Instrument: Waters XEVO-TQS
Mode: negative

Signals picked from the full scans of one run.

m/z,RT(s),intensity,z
201.022,16,2.5e6,-
62.219,18,4.0e6,-
179.511,21,2.6e6,-
340.005,21,2.5e6,-
337.188,26,3.8e6,-
58.442,26,2.7e6,-
141.289,50,1.1e7,-
151.085,55,1.0e7,-
123.427,58,1.0e7,-
123.491,63,1.0e7,-
124.195,69,9.1e6,-
223.557,69,6.8e6,-
125.476,71,9.8e6,-
509.705,71,9.7e6,-
126.244,71,4.9e6,-
509.897,74,9.8e6,-
510.409,74,9.8e6,-
510.089,74,9.7e6,-
178.550,74,7.1e6,-
339.557,74,5.1e6,-
242.634,76,7.1e6,-
283.926,76,5.9e6,-
243.082,79,8.1e6,-
242.890,79,7.4e6,-
338.597,79,7.2e6,-
61.899,79,5.9e6,-
140.521,82,8.2e6,-
228.294,84,7.3e6,-
228.358,84,7.1e6,-
61.963,84,6.1e6,-
61.835,84,5.6e6,-
228.102,87,9.5e6,-
227.910,87,8.9e6,-
228.166,87,8.3e6,-
227.974,87,8.1e6,-
227.846,87,8.0e6,-
217.283,87,6.6e6,-
141.353,87,5.6e6,-
228.422,87,5.3e6,-
325.665,87,4.3e6,-
140.457,87,4.3e6,-
326.049,87,4.2e6,-
325.985,87,4.0e6,-
214.210,87,3.7e6,-
140.585,90,1.1e7,-
297.178,90,6.5e6,-
311.646,90,3.6e6,-
227.782,92,7.0e6,-
61.643,92,5.1e6,-
284.502,92,5.1e6,-
534.605,95,9.3e6,-
283.862,95,7.3e6,-
325.601,95,5.4e6,-
178.486,95,4.7e6,-
705.957,98,8.2e6,-
151.277,98,6.0e6,-
297.306,98,5.9e6,-
531.788,98,4.8e6,-
297.370,98,4.4e6,-
326.113,98,4.2e6,-
531.852,98,3.7e6,-
223.301,100,6.8e6,-
151.213,100,6.6e6,-
150.573,100,5.6e6,-
225.605,100,5.6e6,-
125.348,100,3.8e6,-
325.921,100,3.7e6,-
297.242,103,6.2e6,-
124.259,103,4.7e6,-
326.369,103,3.4e6,-
199.421,105,1.0e7,-
199.549,105,9.7e6,-
200.061,105,8.0e6,-
125.412,105,7.1e6,-
742.121,105,6.0e6,-
195.196,105,5.3e6,-
199.229,105,5.0e6,-
312.094,105,3.6e6,-
160.880,108,1.1e7,-
160.624,108,1.0e7,-
125.604,108,1.0e7,-
134.439,108,9.7e6,-
223.621,108,9.5e6,-
160.944,108,9.2e6,-
162.545,108,9.1e6,-
221.508,108,8.3e6,-
225.925,108,8.1e6,-
223.365,108,8.0e6,-
196.156,108,7.4e6,-
199.357,108,7.2e6,-
136.552,108,7.2e6,-
163.057,108,7.0e6,-
162.417,108,6.9e6,-
221.892,108,6.9e6,-
222.020,108,6.1e6,-
136.936,108,6.0e6,-
225.733,108,6.0e6,-
163.121,108,5.2e6,-
136.488,108,3.8e6,-
223.557,111,1.1e7,-
223.429,111,9.7e6,-
223.493,111,9.6e6,-
199.677,111,9.5e6,-
221.700,111,8.8e6,-
126.180,111,8.5e6,-
224.069,111,7.3e6,-
225.861,111,7.3e6,-
221.956,111,7.3e6,-
162.993,111,7.3e6,-
225.669,111,6.7e6,-
137.000,111,6.0e6,-
223.237,111,5.1e6,-
226.053,111,5.0e6,-
213.121,111,4.0e6,-
182.776,111,3.3e6,-
221.828,113,7.6e6,-
199.293,113,7.2e6,-
221.444,113,6.6e6,-
225.413,113,6.1e6,-
225.989,113,5.9e6,-
209.728,113,5.4e6,-
209.792,113,4.2e6,-
209.600,113,4.2e6,-
225.349,113,3.7e6,-
325.729,113,2.6e6,-
199.485,116,9.1e6,-
224.005,116,8.7e6,-
224.133,116,4.9e6,-
198.205,116,4.6e6,-
216.514,116,4.5e6,-
213.057,116,4.1e6,-
212.353,116,3.6e6,-
226.117,116,3.3e6,-
223.172,116,2.5e6,-
160.752,119,9.7e6,-
257.871,119,5.2e6,-
209.984,119,5.1e6,-
257.615,119,4.6e6,-
257.935,119,4.6e6,-
209.920,119,4.6e6,-
182.712,119,4.4e6,-
257.359,119,4.3e6,-
209.856,119,4.2e6,-
257.295,119,3.8e6,-
257.551,119,3.8e6,-
155.630,119,3.8e6,-
155.566,119,3.6e6,-
137.192,119,2.6e6,-
325.793,119,2.4e6,-
160.560,121,1.0e7,-
160.688,121,1.0e7,-
161.008,121,9.4e6,-
160.432,121,8.7e6,-
161.072,121,7.7e6,-
160.368,121,7.1e6,-
257.999,121,5.4e6,-
182.840,121,4.4e6,-
257.679,121,4.3e6,-
257.487,121,4.1e6,-
156.015,121,3.5e6,-
182.904,121,3.3e6,-
161.200,121,2.9e6,-
401.715,121,2.7e6,-
252.877,121,2.7e6,-
127.973,121,2.5e6,-
258.127,121,2.3e6,-
162.737,124,9.1e6,-
162.865,124,8.8e6,-
162.801,124,8.1e6,-
257.423,124,4.8e6,-
155.887,124,3.3e6,-
155.823,124,3.2e6,-
164.658,124,3.2e6,-
136.424,124,2.4e6,-
162.609,127,9.8e6,-
162.673,127,8.9e6,-
162.353,127,6.3e6,-
136.744,127,6.1e6,-
164.593,127,4.4e6,-
258.063,127,4.0e6,-
164.722,127,3.7e6,-
164.978,127,3.2e6,-
165.106,127,3.2e6,-
165.042,127,2.6e6,-
136.616,129,4.9e6,-
161.136,129,4.9e6,-
164.914,129,3.4e6,-
165.170,129,1.6e6,-
132.774,132,9.5e6,-
133.030,132,9.3e6,-
132.646,132,9.3e6,-
132.838,132,9.2e6,-
132.902,132,8.7e6,-
132.710,132,8.1e6,-
132.582,132,7.5e6,-
132.454,132,7.0e6,-
132.518,132,6.7e6,-
132.390,132,4.3e6,-
402.035,132,2.8e6,-
133.223,132,2.7e6,-
